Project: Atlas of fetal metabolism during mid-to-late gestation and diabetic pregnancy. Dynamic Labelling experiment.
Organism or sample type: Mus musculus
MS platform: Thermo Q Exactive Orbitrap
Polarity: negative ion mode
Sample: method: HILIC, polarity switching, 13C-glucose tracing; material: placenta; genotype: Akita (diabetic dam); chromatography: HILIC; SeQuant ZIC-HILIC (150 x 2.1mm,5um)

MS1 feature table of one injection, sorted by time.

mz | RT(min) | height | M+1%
140.9847 | 12.98 | 8.1e3 | -
299.9120 | 12.98 | 7.8e3 | -
126.0544 | 13.04 | 4.0e4 | -
337.1842 | 13.04 | 3.4e4 | -
145.1014 | 13.04 | 2.5e4 | -
488.9803 | 13.04 | 2.3e4 | -
478.9628 | 13.04 | 2.2e4 | -
186.1120 | 13.04 | 1.9e4 | -
236.1039 | 13.04 | 1.6e4 | -
165.0628 | 13.04 | 1.5e4 | -
381.2013 | 13.04 | 1.5e4 | -
478.9998 | 13.04 | 1.3e4 | -
340.0461 | 13.04 | 1.3e4 | -
235.1803 | 13.04 | 1.2e4 | -
281.9014 | 13.04 | 9.5e3 | -
363.0383 | 13.04 | 8.8e3 | -
125.0592 | 13.04 | 8.7e3 | -
482.9709 | 13.09 | 2.0e4 | -
294.1777 | 13.09 | 1.7e4 | -
386.1803 | 13.09 | 1.0e4 | -
135.0799 | 13.09 | 6.8e3 | -
194.0895 | 13.15 | 5.1e4 | -
462.9891 | 13.15 | 5.1e4 | -
281.2474 | 13.15 | 2.7e4 | -
197.9564 | 13.15 | 1.4e4 | -
544.9452 | 13.15 | 1.2e4 | -
546.0678 | 13.15 | 1.1e4 | -
518.9551 | 13.15 | 1.1e4 | -
398.0210 | 13.15 | 1.1e4 | -
584.9256 | 13.15 | 1.1e4 | -
229.0791 | 13.20 | 6.0e4 | -
210.0844 | 13.20 | 2.2e4 | -
568.9518 | 13.20 | 1.4e4 | -
233.9228 | 13.25 | 3.9e4 | -
276.9309 | 13.25 | 2.3e4 | -
377.8585 | 13.25 | 9.5e3 | -
172.9642 | 13.25 | 9.3e3 | -
310.8762 | 13.31 | 5.8e4 | -
370.8699 | 13.31 | 1.0e4 | -
416.8517 | 13.31 | 8.4e3 | -
293.8896 | 13.31 | 7.4e3 | -
281.1494 | 13.37 | 9.5e3 | -
293.8976 | 13.37 | 9.2e3 | -
120.9949 | 13.37 | 7.8e3 | -
437.8247 | 13.37 | 7.7e3 | -
156.9426 | 13.42 | 5.4e4 | -
234.9200 | 13.42 | 2.3e4 | -
327.9836 | 13.42 | 1.1e4 | -
173.9559 | 13.47 | 1.3e5 | 16
174.9531 | 13.47 | 8.2e4 | -
105.0541 | 13.47 | 1.0e4 | -
200.1722 | 13.47 | 9.3e3 | -
227.1639 | 13.47 | 7.7e3 | -
407.0130 | 13.53 | 7.4e4 | -
341.1900 | 13.53 | 6.9e4 | -
337.0256 | 13.53 | 2.5e4 | -
384.1282 | 13.53 | 2.4e4 | -
251.0515 | 13.53 | 2.3e4 | -
422.9870 | 13.53 | 2.2e4 | -
122.0342 | 13.53 | 2.2e4 | -
173.1094 | 13.53 | 2.1e4 | -
512.9766 | 13.53 | 2.0e4 | -
367.0204 | 13.53 | 1.6e4 | -
136.9348 | 13.53 | 1.4e4 | -
485.0236 | 13.53 | 1.4e4 | -
173.0931 | 13.53 | 1.1e4 | -
150.0003 | 13.53 | 1.0e4 | -
455.0127 | 13.53 | 1.0e4 | -
476.9941 | 13.53 | 9.8e3 | -
301.0492 | 13.58 | 2.0e5 | 8
369.1960 | 13.58 | 1.8e5 | 17
156.0762 | 13.58 | 1.5e5 | 8
341.0413 | 13.58 | 9.1e4 | -
155.9453 | 13.58 | 8.6e4 | -
391.1783 | 13.58 | 6.0e4 | -
174.1003 | 13.58 | 6.0e4 | -
279.0674 | 13.58 | 4.1e4 | -
384.1905 | 13.58 | 3.8e4 | -
413.1599 | 13.58 | 3.8e4 | -
317.0230 | 13.58 | 3.6e4 | -
293.0620 | 13.58 | 3.5e4 | -
211.0588 | 13.58 | 3.3e4 | -
447.0054 | 13.58 | 3.2e4 | -
385.0311 | 13.58 | 3.2e4 | -
362.1462 | 13.58 | 3.1e4 | -
497.1421 | 13.58 | 2.9e4 | -
315.0438 | 13.58 | 2.8e4 | -
284.0704 | 13.58 | 2.4e4 | -
257.0854 | 13.58 | 2.0e4 | -
519.1234 | 13.58 | 1.9e4 | -
357.0154 | 13.58 | 1.8e4 | -
251.0928 | 13.58 | 1.6e4 | -
194.0323 | 13.58 | 1.4e4 | -
407.0464 | 13.58 | 1.4e4 | -
490.0919 | 13.58 | 1.3e4 | -
377.0179 | 13.58 | 1.2e4 | -
424.1208 | 13.58 | 1.2e4 | -
222.0958 | 13.58 | 1.0e4 | -
350.0419 | 13.58 | 1.0e4 | -
238.0909 | 13.58 | 1.0e4 | -
295.0412 | 13.58 | 9.9e3 | -
119.0334 | 13.58 | 9.5e3 | -
188.0338 | 13.64 | 3.2e4 | -
284.0229 | 13.64 | 1.0e4 | -
135.0283 | 13.64 | 8.8e3 | -
144.0649 | 13.64 | 8.3e3 | -
231.0618 | 13.75 | 1.3e4 | -
307.9937 | 13.75 | 1.1e4 | -
120.0439 | 13.75 | 8.6e3 | -
199.9525 | 13.75 | 7.0e3 | -
235.1200 | 13.80 | 4.4e4 | -
144.0439 | 13.80 | 2.9e4 | -
131.0349 | 13.80 | 1.9e4 | -
234.9316 | 13.80 | 1.6e4 | -
210.0793 | 13.80 | 1.2e4 | -
220.9171 | 13.80 | 9.9e3 | -
211.1073 | 13.80 | 9.2e3 | -
136.0387 | 13.80 | 8.8e3 | -
192.1015 | 13.80 | 8.6e3 | -
72.9682 | 13.80 | 8.2e3 | -
144.9738 | 13.86 | 5.0e4 | -
440.8580 | 13.86 | 1.8e4 | -
209.0892 | 13.86 | 1.8e4 | -
238.9278 | 13.86 | 1.1e4 | -
182.9870 | 13.86 | 1.0e4 | -
260.8785 | 13.86 | 8.5e3 | -
272.9207 | 13.86 | 8.2e3 | -
156.1013 | 13.86 | 6.5e3 | -
294.9022 | 13.91 | 1.1e5 | -
220.9348 | 13.91 | 4.6e4 | -
312.9128 | 13.91 | 4.6e4 | -
416.8406 | 13.91 | 2.0e4 | 45
343.8948 | 13.91 | 1.7e4 | -
258.9022 | 13.91 | 1.4e4 | -
321.0099 | 13.91 | 1.4e4 | -
219.9385 | 13.91 | 1.4e4 | -
253.9049 | 13.91 | 1.2e4 | -
222.9255 | 13.91 | 1.1e4 | -
370.8700 | 13.91 | 9.8e3 | -
236.9201 | 13.91 | 9.5e3 | -
124.9898 | 13.91 | 8.9e3 | -
274.9239 | 13.91 | 8.4e3 | -
172.9486 | 13.91 | 8.2e3 | -
115.0497 | 13.91 | 6.7e3 | -
400.8662 | 13.97 | 5.2e4 | -
277.9234 | 13.97 | 4.0e4 | -
350.8685 | 13.97 | 3.1e4 | -
166.0455 | 13.97 | 1.6e4 | -
246.0560 | 13.97 | 1.4e4 | -
426.8573 | 13.97 | 1.2e4 | -
297.9158 | 13.97 | 1.2e4 | -
296.9065 | 13.97 | 9.0e3 | -
172.9275 | 13.97 | 8.5e3 | -
238.8995 | 13.97 | 8.4e3 | -
348.8809 | 13.97 | 7.8e3 | -
334.8945 | 14.03 | 9.4e4 | -
137.9389 | 14.03 | 5.9e4 | -
417.9734 | 14.03 | 2.7e4 | -
293.8976 | 14.03 | 1.1e4 | -
139.9365 | 14.03 | 7.6e3 | -
260.9279 | 14.08 | 2.2e4 | -
304.8996 | 14.08 | 1.7e4 | -
145.9819 | 14.08 | 8.8e3 | -
398.8708 | 14.13 | 1.2e4 | -
246.8966 | 14.13 | 1.0e4 | -
262.9182 | 14.13 | 1.0e4 | -
298.8944 | 14.13 | 7.0e3 | -
286.9107 | 14.19 | 2.3e4 | -
380.8606 | 14.19 | 1.7e4 | -
483.9448 | 14.19 | 1.6e4 | -
321.8937 | 14.19 | 1.0e4 | -
326.8500 | 14.19 | 9.4e3 | -
498.8292 | 14.19 | 7.5e3 | -
254.9055 | 14.19 | 7.3e3 | -
131.0348 | 14.25 | 2.0e4 | -
288.9078 | 14.25 | 8.9e3 | -
216.0875 | 14.25 | 7.4e3 | -
275.9341 | 14.25 | 7.2e3 | -
149.0591 | 14.25 | 6.6e3 | -
268.9232 | 14.31 | 4.8e4 | -
208.9331 | 14.31 | 3.9e4 | -
229.9339 | 14.31 | 9.2e3 | -
286.8891 | 14.31 | 9.0e3 | -
226.1072 | 14.31 | 7.7e3 | -
116.0782 | 14.31 | 7.4e3 | -
110.0425 | 14.31 | 7.4e3 | -
153.0904 | 14.31 | 7.3e3 | -
244.1652 | 14.37 | 3.5e4 | -
134.8930 | 14.37 | 2.8e4 | -
180.9246 | 14.37 | 9.1e3 | -
201.0865 | 14.42 | 1.2e4 | -
250.0354 | 14.42 | 9.7e3 | -
264.1594 | 14.42 | 7.9e3 | -
358.8789 | 14.47 | 1.9e4 | -
210.9301 | 14.47 | 1.7e4 | -
322.8835 | 14.47 | 7.7e3 | -
299.9121 | 14.47 | 7.6e3 | -
209.1005 | 14.53 | 7.6e4 | -
194.9383 | 14.53 | 4.0e4 | -
249.0932 | 14.53 | 2.9e4 | -
192.0738 | 14.53 | 2.5e4 | -
170.0918 | 14.53 | 2.5e4 | -
315.0647 | 14.53 | 2.3e4 | -
355.0570 | 14.53 | 1.1e4 | -
421.0287 | 14.53 | 8.7e3 | -
98.9504 | 14.53 | 8.2e3 | -
461.1578 | 14.53 | 8.1e3 | -
129.9987 | 14.53 | 6.8e3 | -
207.1376 | 14.53 | 6.3e3 | -
192.0216 | 14.59 | 7.9e3 | -
191.0558 | 14.59 | 6.9e3 | -
292.1906 | 14.64 | 7.7e3 | -
146.0443 | 14.64 | 6.3e3 | -
258.9198 | 14.70 | 5.7e4 | -
293.8897 | 14.70 | 8.4e3 | -
171.9988 | 14.70 | 6.0e3 | -
355.0963 | 14.75 | 7.3e3 | -
169.1218 | 14.81 | 7.9e3 | -
438.8632 | 14.81 | 7.6e3 | -
280.8811 | 14.81 | 7.5e3 | -
257.9235 | 14.87 | 1.8e4 | -
172.0611 | 14.87 | 8.3e3 | -
116.9327 | 14.87 | 7.2e3 | -
280.9017 | 14.92 | 4.2e4 | -
350.8589 | 14.92 | 1.8e4 | -
569.9350 | 14.92 | 7.0e3 | -
200.1722 | 14.98 | 8.2e3 | -
433.9472 | 14.98 | 7.8e3 | -
432.8538 | 14.98 | 6.7e3 | -
313.9297 | 14.98 | 6.4e3 | -
393.9548 | 15.03 | 1.3e4 | -
280.2633 | 15.03 | 8.1e3 | -
430.8713 | 15.03 | 5.8e3 | -
536.7818 | 15.09 | 1.1e4 | -
238.9278 | 15.09 | 8.3e3 | -
335.8999 | 15.09 | 7.4e3 | -
177.9015 | 15.09 | 6.0e3 | -
340.8665 | 15.14 | 7.5e3 | -
149.0592 | 15.14 | 6.8e3 | -
198.9652 | 15.14 | 6.4e3 | -
460.8440 | 15.20 | 1.9e4 | -
166.0602 | 15.26 | 2.7e4 | -
234.8708 | 15.26 | 9.9e3 | -
206.9099 | 15.26 | 7.4e3 | -
184.0605 | 15.26 | 6.5e3 | -
339.1982 | 15.31 | 2.9e4 | -
540.7980 | 15.31 | 9.4e3 | -
396.8332 | 15.31 | 9.0e3 | -
135.0799 | 15.31 | 6.6e3 | -
478.8066 | 15.43 | 1.0e4 | -
134.0707 | 15.43 | 8.3e3 | -
141.0541 | 15.43 | 7.8e3 | -
159.1011 | 15.43 | 7.5e3 | -
182.9298 | 15.43 | 6.9e3 | -
437.8250 | 15.48 | 1.5e4 | -
260.8786 | 15.48 | 6.9e3 | -
351.8582 | 15.48 | 6.8e3 | -
144.0650 | 15.48 | 6.4e3 | -
184.9364 | 15.54 | 1.2e4 | -
476.8169 | 15.59 | 2.8e4 | -
290.8871 | 15.59 | 1.1e4 | -
196.9086 | 15.59 | 8.9e3 | -
542.7893 | 15.64 | 1.4e4 | -
398.8388 | 15.64 | 1.1e4 | -
162.8918 | 15.64 | 8.3e3 | -
172.1408 | 15.64 | 7.2e3 | -
378.8557 | 15.70 | 9.2e3 | -
229.9339 | 15.70 | 7.1e3 | -
226.1073 | 15.70 | 7.1e3 | -
358.8463 | 15.76 | 8.8e3 | -
340.8665 | 15.76 | 7.9e3 | -
155.0445 | 15.76 | 7.6e3 | -
165.0766 | 15.76 | 6.7e3 | -
343.8689 | 15.81 | 1.0e4 | -
200.1722 | 15.81 | 7.4e3 | -
482.8226 | 15.87 | 1.8e4 | -
442.8308 | 15.87 | 1.3e4 | -
271.2268 | 15.87 | 6.4e3 | -
125.0592 | 15.98 | 9.4e3 | -
456.8250 | 15.98 | 8.6e3 | -
281.9014 | 15.98 | 7.3e3 | -
116.9327 | 15.98 | 6.8e3 | -
310.8841 | 16.04 | 8.0e3 | -
116.0782 | 16.04 | 8.0e3 | -
246.0560 | 16.09 | 8.2e3 | -
235.1803 | 16.09 | 7.5e3 | -
169.1218 | 16.15 | 8.1e3 | -
149.0591 | 16.15 | 7.5e3 | -
134.8930 | 16.20 | 1.7e4 | -
178.9015 | 16.20 | 9.9e3 | -
458.8055 | 16.20 | 9.8e3 | -
385.8590 | 16.25 | 1.1e4 | -
172.9910 | 16.25 | 9.6e3 | -
248.0786 | 16.25 | 8.8e3 | -
157.0602 | 16.25 | 8.6e3 | -
377.8579 | 16.31 | 1.9e4 | -
286.9107 | 16.31 | 1.9e4 | -
156.1014 | 16.31 | 8.6e3 | -
208.9332 | 16.37 | 4.2e4 | -
288.9078 | 16.37 | 7.8e3 | -
386.1803 | 16.42 | 8.0e3 | -
166.0601 | 16.48 | 2.6e4 | -
520.8069 | 16.48 | 2.0e4 | -
210.9302 | 16.48 | 1.8e4 | -
492.7912 | 16.48 | 1.1e4 | -
134.0707 | 16.48 | 9.6e3 | -
174.0657 | 16.48 | 9.3e3 | -
172.0611 | 16.48 | 7.5e3 | -
87.0548 | 16.48 | 6.7e3 | -
305.2142 | 16.59 | 9.9e3 | -
308.0561 | 16.59 | 8.8e3 | -
220.8858 | 16.59 | 7.9e3 | -
183.0658 | 16.64 | 7.1e3 | -
96.9911 | 16.70 | 8.2e3 | -
200.1722 | 16.70 | 7.0e3 | -
438.8226 | 16.75 | 1.1e4 | -
326.1862 | 16.81 | 2.1e4 | -
343.0619 | 16.81 | 8.7e3 | -
461.1578 | 16.81 | 8.4e3 | -
144.0650 | 16.81 | 7.2e3 | -
414.8432 | 16.87 | 7.9e4 | -
166.0601 | 16.87 | 2.7e4 | -
454.8355 | 16.87 | 1.5e4 | -
334.8840 | 16.87 | 8.6e3 | -
141.0540 | 16.87 | 8.0e3 | -
312.9021 | 16.92 | 1.4e4 | -
358.8910 | 16.92 | 9.3e3 | -
498.7981 | 17.03 | 1.6e4 | -
358.8465 | 17.03 | 1.1e4 | -
525.9709 | 17.03 | 1.0e4 | -
540.7980 | 17.03 | 9.5e3 | -
430.8708 | 17.03 | 8.8e3 | -
215.0915 | 17.03 | 8.5e3 | -
126.0181 | 17.03 | 7.9e3 | -
228.0875 | 17.03 | 7.6e3 | -
124.0057 | 17.09 | 3.6e4 | -
166.0599 | 17.09 | 2.7e4 | -
393.8609 | 17.09 | 1.8e4 | -
146.0442 | 17.09 | 8.5e3 | -
71.0123 | 17.09 | 7.7e3 | -
139.9739 | 17.14 | 1.1e4 | -
162.0293 | 17.14 | 7.7e3 | -
155.0697 | 17.20 | 1.0e4 | -
235.1803 | 17.20 | 8.4e3 | -
356.8741 | 17.20 | 7.7e3 | -
496.8341 | 17.25 | 1.6e4 | -
156.9499 | 17.25 | 1.0e4 | -
122.0343 | 17.31 | 4.8e4 | -
398.8390 | 17.31 | 1.0e4 | -
411.0877 | 17.31 | 9.9e3 | -
203.0918 | 17.31 | 7.7e3 | -
336.8663 | 17.37 | 1.1e5 | -
237.8698 | 17.37 | 1.1e4 | -
262.1437 | 17.37 | 9.5e3 | -
260.1280 | 17.37 | 9.0e3 | -
456.8253 | 17.37 | 7.3e3 | -
297.9156 | 17.42 | 8.6e3 | -
134.0708 | 17.42 | 7.1e3 | -
166.0600 | 17.48 | 2.7e4 | -
432.8537 | 17.48 | 1.2e4 | -
574.7807 | 17.48 | 1.0e4 | -
96.9911 | 17.48 | 8.9e3 | -
436.8248 | 17.53 | 5.6e4 | -
338.8628 | 17.53 | 1.2e4 | -
114.9347 | 17.53 | 9.5e3 | -
184.0606 | 17.53 | 8.8e3 | -
483.9447 | 17.53 | 6.4e3 | -
256.9145 | 17.59 | 2.1e4 | -
394.8580 | 17.59 | 1.0e4 | -
221.1168 | 17.59 | 8.7e3 | -
264.1593 | 17.59 | 8.2e3 | -
264.9072 | 17.59 | 7.7e3 | -
114.9500 | 17.59 | 7.5e3 | -
281.1494 | 17.59 | 7.4e3 | -
337.8656 | 17.64 | 2.1e4 | -
452.7989 | 17.70 | 1.3e4 | -
356.8644 | 17.75 | 1.1e4 | -
103.0385 | 17.81 | 8.2e3 | -
196.9086 | 17.86 | 9.7e3 | -
295.9097 | 17.91 | 8.2e3 | -
200.1722 | 17.97 | 8.0e3 | -
292.8737 | 17.97 | 6.5e3 | -
319.8975 | 18.08 | 8.4e3 | -
156.1013 | 18.08 | 7.9e3 | -
141.0541 | 18.08 | 7.5e3 | -
137.0228 | 18.19 | 1.0e4 | -
126.0180 | 18.19 | 8.7e3 | -
272.9285 | 18.19 | 7.8e3 | -
153.0653 | 18.24 | 4.6e4 | -
377.8402 | 18.24 | 1.4e4 | -
397.8360 | 18.24 | 1.2e4 | -
416.8400 | 18.24 | 1.1e4 | -
134.8930 | 18.24 | 1.1e4 | -
138.0544 | 18.24 | 1.0e4 | -
458.8048 | 18.24 | 9.3e3 | -
215.0550 | 18.24 | 8.1e3 | -
567.8378 | 18.46 | 1.0e4 | -
518.8159 | 18.52 | 1.1e4 | -
71.0123 | 18.52 | 8.0e3 | -
354.8767 | 18.63 | 9.5e4 | -
